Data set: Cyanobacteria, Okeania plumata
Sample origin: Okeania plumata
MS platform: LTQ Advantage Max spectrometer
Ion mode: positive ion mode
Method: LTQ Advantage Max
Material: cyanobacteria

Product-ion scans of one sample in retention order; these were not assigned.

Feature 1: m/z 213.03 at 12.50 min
> 82.868(9)
> 86.020(5)
> 95.120(11)
> 108.970(9)
> 121.062(9)
> 125.058(6)
> 135.134(7)
> 139.027(19)
> 140.930(6)
> 143.109(6)
> 145.010(9)
> 155.096(12)
> 166.998(21)
> 168.203(20)
> 170.950(7)
> 177.191(20)
> 180.897(19)
> 185.210(99)
> 189.888(5)
> 195.113(100)
> 195.934(7)
> 198.044(12)

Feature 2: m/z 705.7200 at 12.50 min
> 367.011(11)
> 375.979(12)
> 490.569(13)
> 536.380(31)
> 543.437(16)
> 544.542(22)
> 591.936(12)
> 644.340(33)
> 646.091(19)
> 657.152(17)
> 661.052(30)
> 662.225(17)
> 668.251(18)
> 669.386(21)
> 672.710(19)
> 674.043(17)
> 680.661(12)
> 682.938(16)
> 685.880(13)
> 687.202(81)
> 688.258(100)
> 689.462(12)

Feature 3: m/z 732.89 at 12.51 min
> 377.444(27)
> 401.260(41)
> 423.214(28)
> 493.252(34)
> 507.506(43)
> 526.306(53)
> 536.050(48)
> 571.351(28)
> 604.070(28)
> 632.965(32)
> 664.926(48)
> 666.517(43)
> 683.632(40)
> 688.295(50)
> 697.422(70)
> 700.666(68)
> 713.636(44)
> 714.443(63)
> 715.378(100)
> 716.418(35)
> 717.070(57)
> 724.751(35)

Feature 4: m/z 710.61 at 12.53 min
> 267.332(15)
> 384.213(13)
> 468.469(12)
> 525.933(18)
> 530.635(16)
> 532.917(12)
> 544.354(14)
> 549.578(12)
> 568.369(12)
> 578.024(12)
> 620.182(14)
> 636.158(11)
> 638.170(23)
> 664.375(14)
> 666.160(16)
> 667.301(30)
> 674.073(18)
> 678.292(13)
> 680.323(12)
> 692.252(100)
> 693.493(51)
> 694.916(19)

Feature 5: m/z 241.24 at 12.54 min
> 81.923(14)
> 84.893(13)
> 149.101(22)
> 155.984(25)
> 156.837(14)
> 166.911(24)
> 171.153(20)
> 183.029(9)
> 185.121(57)
> 186.087(9)
> 192.779(22)
> 195.096(48)
> 199.166(18)
> 205.118(30)
> 213.151(15)
> 223.263(100)
> 224.220(13)
> 225.114(17)
> 225.904(15)
> 226.934(19)
> 229.069(14)
> 232.291(13)

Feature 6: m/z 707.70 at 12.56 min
> 377.274(14)
> 379.219(10)
> 382.947(9)
> 545.197(11)
> 548.894(11)
> 593.021(12)
> 594.483(8)
> 608.346(9)
> 633.315(10)
> 636.347(16)
> 638.468(10)
> 658.733(9)
> 663.148(9)
> 668.208(12)
> 672.321(15)
> 675.311(21)
> 676.406(25)
> 677.195(12)
> 689.289(100)
> 690.432(97)
> 691.304(11)
> 693.291(14)

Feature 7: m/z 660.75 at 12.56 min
> 315.223(17)
> 355.317(13)
> 405.407(21)
> 529.276(15)
> 530.801(13)
> 542.166(21)
> 543.069(15)
> 544.852(19)
> 568.019(15)
> 576.587(19)
> 589.362(16)
> 613.466(28)
> 616.320(39)
> 628.338(78)
> 629.636(27)
> 635.529(15)
> 641.761(16)
> 642.385(86)
> 643.313(100)
> 644.156(47)
> 646.902(23)
> 651.764(40)

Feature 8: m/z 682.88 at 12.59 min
> 352.919(32)
> 365.307(5)
> 366.221(6)
> 368.282(18)
> 369.374(42)
> 370.360(100)
> 521.808(5)
> 531.308(6)
> 547.324(6)
> 564.700(13)
> 565.404(5)
> 566.550(8)
> 585.668(8)
> 603.494(5)
> 611.587(5)
> 639.498(10)
> 644.938(6)
> 647.258(17)
> 650.151(14)
> 651.329(8)
> 664.239(10)
> 665.364(60)

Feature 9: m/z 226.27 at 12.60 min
> 93.033(5)
> 99.984(3)
> 115.875(3)
> 120.096(3)
> 125.049(5)
> 148.015(3)
> 149.106(6)
> 156.140(9)
> 159.127(17)
> 168.951(6)
> 169.999(4)
> 177.026(55)
> 180.230(31)
> 182.163(3)
> 184.115(4)
> 190.120(14)
> 193.992(11)
> 197.984(22)
> 208.084(100)
> 211.082(3)
> 214.094(26)
> 222.762(7)

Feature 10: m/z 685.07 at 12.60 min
> 354.386(44)
> 369.017(29)
> 370.121(65)
> 370.872(74)
> 371.730(53)
> 372.711(15)
> 429.884(18)
> 457.119(13)
> 531.335(15)
> 537.567(29)
> 565.805(13)
> 567.264(15)
> 635.276(13)
> 648.312(33)
> 649.368(17)
> 651.799(13)
> 652.527(13)
> 653.407(14)
> 666.235(100)
> 666.911(31)
> 667.547(26)
> 668.418(17)

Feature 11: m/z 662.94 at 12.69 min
> 322.300(21)
> 348.348(19)
> 450.971(18)
> 497.484(31)
> 500.032(21)
> 527.152(17)
> 539.399(18)
> 552.703(45)
> 581.279(30)
> 583.013(42)
> 618.425(19)
> 623.656(17)
> 625.259(37)
> 627.418(35)
> 630.128(71)
> 631.200(34)
> 631.922(37)
> 635.007(35)
> 641.082(26)
> 644.345(100)
> 645.202(82)
> 646.384(67)

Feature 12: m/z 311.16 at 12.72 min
> 121.042(3)
> 179.131(3)
> 215.983(4)
> 222.951(4)
> 225.991(5)
> 234.298(4)
> 237.249(5)
> 241.057(15)
> 245.000(6)
> 247.180(15)
> 251.144(3)
> 252.288(4)
> 253.244(10)
> 265.164(5)
> 273.284(7)
> 275.037(23)
> 279.174(23)
> 281.353(5)
> 282.008(2)
> 293.087(100)
> 296.219(3)
> 301.706(5)

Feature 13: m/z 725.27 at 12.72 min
> 369.189(8)
> 370.131(2)
> 394.855(3)
> 397.334(3)
> 484.215(3)
> 540.037(11)
> 541.367(3)
> 562.578(2)
> 606.353(3)
> 652.329(4)
> 654.458(3)
> 661.155(3)
> 682.244(2)
> 688.002(12)
> 688.620(10)
> 689.406(9)
> 692.421(2)
> 693.185(2)
> 697.981(2)
> 706.255(100)
> 707.292(40)
> 707.981(4)

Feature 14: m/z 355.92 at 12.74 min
> 116.095(4)
> 164.156(6)
> 164.833(3)
> 210.014(4)
> 212.227(4)
> 223.217(4)
> 226.058(77)
> 227.078(100)
> 228.196(21)
> 235.153(4)
> 236.196(5)
> 236.955(4)
> 241.016(3)
> 295.230(4)
> 296.349(11)
> 298.911(7)
> 319.653(6)
> 324.326(13)
> 336.123(4)
> 337.234(34)
> 338.235(35)
> 346.867(5)

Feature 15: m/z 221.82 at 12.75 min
> 69.995(11)
> 100.039(11)
> 151.114(13)
> 152.044(27)
> 152.884(18)
> 161.164(27)
> 163.157(20)
> 165.197(18)
> 166.211(24)
> 169.081(17)
> 176.137(20)
> 180.175(17)
> 185.046(24)
> 186.980(16)
> 193.186(39)
> 194.028(65)
> 198.841(20)
> 203.163(72)
> 204.206(100)
> 206.081(35)
> 207.169(16)
> 212.226(29)

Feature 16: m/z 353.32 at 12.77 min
> 115.955(19)
> 116.867(8)
> 125.054(4)
> 192.130(8)
> 193.126(17)
> 194.115(27)
> 195.103(22)
> 207.048(6)
> 210.262(6)
> 214.155(4)
> 220.200(9)
> 221.940(4)
> 222.914(6)
> 235.153(18)
> 240.188(16)
> 241.174(30)
> 253.036(8)
> 289.101(5)
> 307.303(13)
> 317.129(15)
> 321.282(6)
> 335.171(100)

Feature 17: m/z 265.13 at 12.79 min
> 94.092(22)
> 124.060(8)
> 137.916(10)
> 150.025(47)
> 152.927(8)
> 167.950(18)
> 175.177(19)
> 181.186(9)
> 191.128(19)
> 193.220(14)
> 194.007(8)
> 209.160(14)
> 211.169(11)
> 219.276(20)
> 227.261(16)
> 228.998(8)
> 235.242(44)
> 237.191(26)
> 244.945(7)
> 247.251(100)
> 254.887(15)
> 255.803(29)

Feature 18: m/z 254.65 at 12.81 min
> 99.887(12)
> 105.145(10)
> 130.060(16)
> 133.050(14)
> 139.072(9)
> 145.035(14)
> 147.135(10)
> 164.109(13)
> 180.935(17)
> 182.191(16)
> 184.825(19)
> 194.151(10)
> 208.229(16)
> 213.244(43)
> 219.111(20)
> 222.214(22)
> 225.998(15)
> 227.218(32)
> 236.173(100)
> 237.104(43)
> 240.298(20)
> 244.895(14)

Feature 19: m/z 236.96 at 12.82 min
> 78.878(16)
> 105.004(16)
> 112.976(17)
> 124.974(16)
> 138.995(10)
> 150.821(28)
> 153.079(52)
> 163.045(9)
> 164.004(11)
> 168.070(9)
> 169.147(8)
> 177.093(10)
> 181.021(19)
> 201.256(14)
> 208.147(29)
> 209.184(36)
> 215.992(37)
> 218.950(100)
> 222.145(10)
> 224.983(17)
> 230.151(10)
> 230.832(8)

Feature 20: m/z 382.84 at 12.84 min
> 220.176(5)
> 243.198(35)
> 258.226(5)
> 263.245(9)
> 265.219(7)
> 267.166(16)
> 278.315(7)
> 299.143(7)
> 310.134(7)
> 324.944(9)
> 328.217(5)
> 329.266(5)
> 339.267(9)
> 345.298(23)
> 347.255(100)
> 350.112(24)
> 351.345(11)
> 354.262(7)
> 364.140(38)
> 365.233(50)
> 373.781(6)
> 375.791(8)

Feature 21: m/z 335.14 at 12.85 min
> 177.097(9)
> 192.146(6)
> 193.221(4)
> 239.147(4)
> 241.228(4)
> 253.161(8)
> 259.187(6)
> 260.043(6)
> 261.294(11)
> 262.049(5)
> 263.154(6)
> 264.222(4)
> 275.275(10)
> 277.176(5)
> 281.314(6)
> 293.160(7)
> 299.196(56)
> 303.028(19)
> 307.092(5)
> 316.688(32)
> 317.310(100)
> 325.910(7)

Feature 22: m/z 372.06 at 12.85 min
> 140.056(13)
> 167.814(17)
> 176.219(4)
> 193.048(9)
> 200.127(7)
> 242.159(4)
> 244.210(8)
> 247.175(8)
> 253.251(5)
> 258.283(5)
> 270.269(4)
> 274.097(4)
> 282.124(9)
> 292.124(6)
> 308.234(4)
> 314.184(6)
> 336.243(32)
> 340.275(15)
> 354.057(100)
> 354.869(4)
> 363.362(6)
> 370.171(6)

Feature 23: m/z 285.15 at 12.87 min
> 187.035(9)
> 192.810(9)
> 211.211(6)
> 212.159(12)
> 217.166(6)
> 223.105(72)
> 225.091(5)
> 235.289(12)
> 239.085(13)
> 241.242(6)
> 249.102(18)
> 251.830(8)
> 252.985(34)
> 256.889(9)
> 262.128(5)
> 264.209(7)
> 267.100(100)
> 268.729(5)
> 270.199(13)
> 270.946(78)
> 275.721(24)
> 276.795(7)

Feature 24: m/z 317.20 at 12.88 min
> 139.107(6)
> 169.145(4)
> 171.176(3)
> 183.142(4)
> 185.167(3)
> 187.024(3)
> 189.134(3)
> 197.114(4)
> 201.140(4)
> 203.190(7)
> 205.147(8)
> 211.160(3)
> 215.045(3)
> 229.155(13)
> 239.233(3)
> 243.110(3)
> 247.237(6)
> 253.153(4)
> 263.267(12)
> 271.214(4)
> 281.273(24)
> 299.154(100)

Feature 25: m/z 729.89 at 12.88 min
> 366.918(10)
> 374.294(100)
> 377.185(24)
> 378.435(19)
> 391.278(15)
> 400.328(30)
> 401.347(27)
> 538.641(11)
> 616.717(9)
> 660.761(9)
> 668.550(16)
> 671.169(13)
> 679.480(17)
> 682.950(11)
> 689.604(15)
> 692.805(15)
> 694.304(38)
> 697.185(14)
> 698.059(34)
> 699.017(26)
> 711.398(78)
> 712.234(82)

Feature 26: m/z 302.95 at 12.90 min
> 130.121(9)
> 133.123(7)
> 147.027(11)
> 161.050(16)
> 166.147(7)
> 208.993(16)
> 211.019(9)
> 216.174(10)
> 216.990(36)
> 218.238(10)
> 222.261(13)
> 231.185(13)
> 243.249(8)
> 245.190(9)
> 267.287(16)
> 271.078(8)
> 273.199(34)
> 275.222(14)
> 279.725(9)
> 282.790(11)
> 285.036(100)
> 294.351(22)

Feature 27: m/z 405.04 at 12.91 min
> 137.009(80)
> 214.149(88)
> 230.096(4)
> 233.249(5)
> 238.011(6)
> 251.310(5)
> 269.055(6)
> 289.317(34)
> 299.238(4)
> 305.284(8)
> 308.136(7)
> 317.274(9)
> 325.397(96)
> 335.296(8)
> 356.874(8)
> 367.216(10)
> 369.201(18)
> 372.162(8)
> 373.098(34)
> 373.838(8)
> 387.353(100)
> 396.283(15)

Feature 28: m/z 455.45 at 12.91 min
> 222.196(13)
> 231.136(12)
> 296.927(9)
> 318.689(9)
> 325.150(9)
> 335.178(44)
> 336.049(24)
> 344.275(8)
> 376.774(13)
> 384.435(9)
> 391.148(13)
> 394.439(10)
> 397.352(19)
> 412.245(10)
> 419.300(86)
> 420.269(21)
> 423.346(20)
> 425.507(10)
> 427.339(15)
> 432.265(10)
> 437.285(100)
> 438.325(27)

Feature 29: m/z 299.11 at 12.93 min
> 156.980(8)
> 169.171(5)
> 181.179(8)
> 185.116(9)
> 197.093(19)
> 199.170(12)
> 200.138(12)
> 203.170(12)
> 211.058(10)
> 213.170(8)
> 214.949(9)
> 221.117(15)
> 229.230(25)
> 232.944(7)
> 235.127(6)
> 237.258(6)
> 239.237(21)
> 243.267(9)
> 263.322(34)
> 269.337(7)
> 281.289(100)
> 289.756(77)

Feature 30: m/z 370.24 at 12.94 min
> 188.072(14)
> 208.216(14)
> 227.249(30)
> 228.068(27)
> 257.249(32)
> 273.041(20)
> 286.051(13)
> 290.201(20)
> 298.103(13)
> 306.186(16)
> 324.191(41)
> 326.035(35)
> 329.323(22)
> 330.788(14)
> 332.824(16)
> 340.306(32)
> 341.790(36)
> 343.254(22)
> 352.415(100)
> 353.409(48)
> 360.726(22)
> 362.060(15)

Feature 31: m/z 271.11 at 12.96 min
> 134.125(6)
> 139.072(6)
> 145.098(9)
> 146.855(6)
> 158.977(9)
> 161.116(11)
> 188.013(7)
> 197.055(9)
> 201.212(37)
> 205.774(6)
> 209.150(7)
> 212.177(13)
> 215.130(20)
> 225.030(48)
> 226.255(15)
> 239.189(100)
> 242.275(15)
> 243.195(27)
> 243.894(9)
> 253.194(49)
> 256.102(10)
> 261.932(35)

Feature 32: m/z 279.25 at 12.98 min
> 145.119(9)
> 149.076(84)
> 150.990(8)
> 173.045(10)
> 186.132(9)
> 196.115(5)
> 198.152(16)
> 199.157(41)
> 204.073(13)
> 210.227(11)
> 215.274(12)
> 219.014(7)
> 226.269(5)
> 233.040(7)
> 234.270(6)
> 243.233(24)
> 247.213(8)
> 250.208(6)
> 252.132(6)
> 260.919(100)
> 265.228(6)
> 270.129(5)

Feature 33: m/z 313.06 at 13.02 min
> 90.954(11)
> 149.094(39)
> 185.016(10)
> 200.079(17)
> 201.197(9)
> 204.137(21)
> 204.819(100)
> 210.064(5)
> 211.013(5)
> 214.113(5)
> 216.108(14)
> 266.226(6)
> 267.207(6)
> 269.065(13)
> 271.248(9)
> 277.246(10)
> 280.852(8)
> 284.354(6)
> 285.150(7)
> 290.264(11)
> 295.135(28)
> 303.914(13)

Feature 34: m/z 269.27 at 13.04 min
> 95.077(6)
> 109.028(6)
> 111.136(4)
> 133.041(7)
> 137.033(6)
> 164.980(8)
> 175.046(7)
> 196.924(4)
> 200.834(5)
> 205.193(40)
> 209.246(10)
> 213.043(14)
> 219.180(7)
> 224.272(5)
> 226.107(9)
> 227.108(5)
> 233.234(15)
> 237.221(12)
> 241.155(53)
> 242.221(13)
> 251.100(100)
> 260.031(20)

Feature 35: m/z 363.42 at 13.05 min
> 144.088(6)
> 145.129(9)
> 158.046(7)
> 160.141(24)
> 188.226(6)
> 193.098(48)
> 194.152(8)
> 196.195(6)
> 221.125(27)
> 247.095(36)
> 250.005(6)
> 265.043(40)
> 282.296(19)
> 293.190(69)
> 294.173(11)
> 313.002(6)
> 328.402(11)
> 331.200(26)
> 332.237(8)
> 333.295(33)
> 345.218(100)
> 346.229(34)

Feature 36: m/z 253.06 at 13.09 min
> 80.888(5)
> 110.953(6)
> 127.027(5)
> 137.116(9)
> 143.008(5)
> 156.983(8)
> 165.038(10)
> 175.149(6)
> 177.920(8)
> 183.002(6)
> 189.034(9)
> 198.979(9)
> 207.193(54)
> 211.213(16)
> 217.038(33)
> 224.114(4)
> 225.124(71)
> 235.031(100)
> 239.027(5)
> 244.183(6)
> 246.868(7)
> 249.092(7)

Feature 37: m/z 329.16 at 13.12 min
> 118.142(12)
> 132.135(11)
> 175.064(11)
> 176.883(7)
> 183.149(10)
> 214.785(10)
> 250.956(15)
> 252.905(40)
> 255.157(10)
> 257.067(16)
> 268.985(7)
> 270.298(11)
> 271.143(7)
> 273.216(45)
> 275.114(16)
> 285.123(10)
> 291.227(50)
> 293.151(8)
> 297.154(23)
> 309.729(5)
> 311.095(100)
> 319.903(12)

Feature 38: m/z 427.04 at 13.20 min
> 165.190(10)
> 308.108(10)
> 308.932(11)
> 315.113(10)
> 323.178(9)
> 347.345(11)
> 354.120(8)
> 361.777(9)
> 362.997(15)
> 367.379(8)
> 373.331(7)
> 389.230(14)
> 390.270(10)
> 391.273(22)
> 394.279(34)
> 395.484(13)
> 396.480(12)
> 408.500(100)
> 409.410(47)
> 410.410(15)
> 412.016(10)
> 417.784(19)

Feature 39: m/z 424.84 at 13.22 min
> 263.204(12)
> 307.275(13)
> 309.252(12)
> 313.146(17)
> 345.297(12)
> 352.308(100)
> 365.408(25)
> 369.085(15)
> 377.936(13)
> 379.396(14)
> 386.093(22)
> 387.279(23)
> 388.249(25)
> 389.217(38)
> 392.260(40)
> 393.298(33)
> 396.149(19)
> 406.206(86)
> 407.305(63)
> 408.145(38)
> 410.373(20)
> 415.261(51)

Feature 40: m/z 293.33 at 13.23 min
> 95.064(3)
> 149.063(4)
> 151.108(3)
> 159.104(3)
> 163.170(5)
> 165.059(4)
> 187.100(3)
> 188.952(3)
> 223.065(17)
> 233.160(3)
> 236.878(3)
> 239.304(4)
> 247.255(4)
> 257.178(11)
> 261.156(4)
> 275.177(100)
> 276.159(5)
> 281.335(2)

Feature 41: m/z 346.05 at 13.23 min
> 116.035(7)
> 127.043(8)
> 166.113(8)
> 222.181(22)
> 227.096(9)
> 229.054(7)
> 232.149(30)
> 252.047(9)
> 254.136(9)
> 266.897(12)
> 274.169(12)
> 288.291(8)
> 300.973(9)
> 302.021(21)
> 308.295(10)
> 311.132(11)
> 314.265(28)
> 318.263(9)
> 326.061(13)
> 327.310(27)
> 328.215(100)
> 337.372(43)

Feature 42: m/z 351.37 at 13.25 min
> 195.168(6)
> 208.975(4)
> 221.124(7)
> 238.258(4)
> 240.122(2)
> 251.083(100)
> 252.071(13)
> 270.159(7)
> 282.128(4)
> 295.003(3)
> 301.005(3)
> 305.085(4)
> 308.241(4)
> 315.257(14)
> 316.221(3)
> 319.274(4)
> 323.275(3)
> 333.169(35)
> 342.289(6)
> 343.201(5)

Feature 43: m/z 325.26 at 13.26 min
> 159.102(5)
> 187.178(3)
> 207.188(2)
> 253.168(9)
> 254.928(3)
> 261.317(3)
> 266.161(6)
> 267.218(5)
> 269.045(2)
> 271.264(22)
> 275.193(36)
> 289.159(26)
> 293.140(17)
> 307.194(100)
> 309.357(2)
> 315.982(12)
> 322.229(4)

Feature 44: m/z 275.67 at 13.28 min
> 105.058(35)
> 118.993(19)
> 131.061(18)
> 132.970(44)
> 145.143(57)
> 147.108(59)
> 157.109(16)
> 159.016(93)
> 161.193(45)
> 168.958(11)
> 171.207(20)
> 172.998(79)
> 175.112(12)
> 183.132(21)
> 197.197(20)
> 211.147(14)
> 213.242(10)
> 215.162(20)
> 229.186(31)
> 239.272(78)
> 257.162(100)
> 258.240(30)

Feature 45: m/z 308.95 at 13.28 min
> 147.174(5)
> 180.782(3)
> 193.152(5)
> 199.108(6)
> 201.212(5)
> 202.977(3)
> 219.080(3)
> 230.186(3)
> 230.942(6)
> 232.994(3)
> 240.207(5)
> 262.314(3)
> 271.316(3)
> 273.108(8)
> 276.198(54)
> 277.286(12)
> 290.139(20)
> 291.243(100)
> 293.854(3)
> 294.799(3)
> 299.222(6)
> 300.150(3)

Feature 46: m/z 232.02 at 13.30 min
> 111.054(4)
> 127.965(2)
> 133.862(4)
> 146.917(6)
> 148.058(4)
> 155.088(3)
> 160.878(7)
> 200.114(100)
> 203.834(8)
> 214.064(14)
> 216.051(4)

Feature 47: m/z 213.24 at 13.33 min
> 81.034(6)
> 92.950(3)
> 97.072(3)
> 117.096(3)
> 121.072(3)
> 124.156(3)
> 135.014(10)
> 139.127(6)
> 145.083(12)
> 147.180(2)
> 148.968(3)
> 155.183(3)
> 157.183(12)
> 159.029(3)
> 169.074(4)
> 171.192(8)
> 177.112(23)
> 180.991(3)
> 185.240(15)
> 195.063(100)
> 196.202(4)
> 199.122(5)

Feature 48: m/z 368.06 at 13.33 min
> 116.079(13)
> 156.185(29)
> 194.203(21)
> 195.111(12)
> 196.087(24)
> 206.068(11)
> 226.932(11)
> 234.892(78)
> 248.232(44)
> 249.145(16)
> 282.307(16)
> 284.206(10)
> 308.241(13)
> 322.335(25)
> 324.330(14)
> 332.110(12)
> 334.285(17)
> 336.074(20)
> 338.342(14)
> 349.409(28)
> 350.307(100)
> 352.318(12)

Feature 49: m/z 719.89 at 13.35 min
> 246.774(19)
> 333.860(25)
> 353.151(22)
> 365.217(88)
> 377.220(64)
> 381.081(22)
> 382.791(37)
> 387.238(26)
> 480.149(53)
> 484.493(23)
> 536.334(34)
> 557.003(22)
> 589.451(33)
> 643.366(24)
> 645.555(21)
> 662.918(35)
> 684.501(30)
> 687.182(52)
> 701.300(94)
> 702.216(100)
> 703.479(29)
> 710.478(50)

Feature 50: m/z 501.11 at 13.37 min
> 365.266(32)
> 368.839(31)
> 381.281(30)
> 386.267(17)
> 387.357(62)
> 404.191(18)
> 410.390(22)
> 413.123(16)
> 428.307(35)
> 430.739(24)
> 432.921(25)
> 438.513(16)
> 441.128(24)
> 442.358(20)
> 465.237(33)
> 468.425(58)
> 469.386(68)
> 482.301(61)
> 483.310(100)
> 484.171(25)
> 485.717(38)
> 486.343(16)

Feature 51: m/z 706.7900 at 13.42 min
> 283.284(13)
> 315.379(18)
> 365.179(100)
> 378.298(18)
> 379.441(24)
> 380.406(27)
> 381.371(53)
> 397.952(13)
> 409.407(14)
> 418.657(12)
> 435.236(22)
> 537.277(28)
> 630.614(16)
> 642.619(17)
> 647.611(16)
> 659.809(12)
> 666.242(14)
> 669.651(16)
> 674.323(42)
> 688.176(20)
> 688.862(35)
> 689.769(27)

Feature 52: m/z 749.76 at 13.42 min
> 249.999(13)
> 381.218(38)
> 387.372(16)
> 393.353(33)
> 395.322(76)
> 397.404(15)
> 402.287(12)
> 407.440(21)
> 439.508(15)
> 508.092(13)
> 509.360(25)
> 564.642(32)
> 565.256(99)
> 566.311(52)
> 573.581(12)
> 627.902(12)
> 670.430(14)
> 705.433(14)
> 717.160(30)
> 719.896(23)
> 731.204(100)
> 732.375(52)

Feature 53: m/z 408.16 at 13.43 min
> 136.165(4)
> 137.956(3)
> 163.061(5)
> 186.223(3)
> 192.226(7)
> 193.037(64)
> 210.200(4)
> 248.042(12)
> 275.173(7)
> 278.110(7)
> 308.779(3)
> 311.248(4)
> 345.336(20)
> 356.256(9)
> 362.336(4)
> 372.420(44)
> 373.066(74)
> 374.199(65)
> 376.293(8)
> 380.328(4)
> 389.998(100)
> 391.416(13)

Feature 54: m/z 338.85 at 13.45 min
> 113.998(7)
> 115.969(66)
> 117.012(3)
> 154.028(5)
> 167.196(14)
> 170.113(8)
> 172.024(4)
> 177.046(4)
> 179.155(4)
> 194.189(5)
> 195.147(6)
> 198.119(14)
> 205.145(4)
> 223.091(20)
> 224.208(2)
> 240.090(9)
> 252.131(3)
> 274.264(2)
> 292.016(57)
> 293.234(6)
> 320.149(100)
> 321.146(9)

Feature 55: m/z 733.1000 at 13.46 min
> 378.305(100)
> 381.415(28)
> 382.291(7)
> 383.474(10)
> 388.428(9)
> 492.201(8)
> 549.308(53)
> 570.482(13)
> 572.361(8)
> 573.056(7)
> 616.851(13)
> 618.035(28)
> 633.336(8)
> 670.620(15)
> 673.243(7)
> 696.034(8)
> 697.775(10)
> 700.377(27)
> 701.293(9)
> 712.594(8)
> 714.492(32)
> 715.377(29)

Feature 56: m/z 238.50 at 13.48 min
> 85.895(13)
> 105.063(10)
> 106.120(11)
> 111.066(14)
> 124.036(22)
> 125.968(9)
> 132.983(15)
> 169.134(21)
> 181.922(9)
> 192.169(28)
> 193.156(9)
> 203.238(13)
> 209.237(16)
> 211.223(28)
> 213.239(17)
> 220.123(70)
> 222.043(33)
> 223.210(34)
> 224.282(12)
> 228.117(31)
> 229.222(18)
> 230.273(100)

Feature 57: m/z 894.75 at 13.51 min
> 408.142(16)
> 622.271(28)
> 642.440(23)
> 648.689(18)
> 654.425(17)
> 711.586(19)
> 762.463(38)
> 763.403(100)
> 766.102(19)
> 781.393(22)
> 788.825(18)
> 805.192(26)
> 806.356(18)
> 820.157(16)
> 850.064(21)
> 857.336(19)
> 860.963(20)
> 862.285(32)
> 863.036(21)
> 866.572(21)
> 876.185(52)
> 877.505(28)

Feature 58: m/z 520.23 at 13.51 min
> 277.119(5)
> 282.019(3)
> 321.196(3)
> 343.355(9)
> 357.275(5)
> 386.104(33)
> 387.164(33)
> 388.315(100)
> 402.446(10)
> 425.182(4)
> 437.533(5)
> 484.455(10)
> 486.910(4)
> 487.812(4)
> 488.440(11)
> 489.417(5)
> 501.382(8)
> 502.359(29)
> 503.273(8)
> 507.071(4)
> 510.763(4)
> 513.774(5)

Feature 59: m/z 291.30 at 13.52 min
> 121.060(7)
> 123.054(5)
> 133.099(8)
> 134.967(7)
> 145.124(11)
> 147.106(8)
> 151.043(7)
> 161.061(6)
> 166.974(5)
> 176.973(48)
> 179.195(8)
> 180.955(7)
> 189.005(9)
> 197.131(64)
> 203.064(5)
> 207.023(32)
> 217.107(17)
> 219.216(7)
> 237.177(6)
> 255.138(18)
> 273.113(100)
> 274.179(30)

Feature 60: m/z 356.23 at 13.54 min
> 200.083(3)
> 284.285(4)
> 286.180(8)
> 312.185(5)
> 313.237(2)
> 320.294(2)
> 328.300(39)
> 338.111(100)
> 340.733(2)
> 341.390(18)
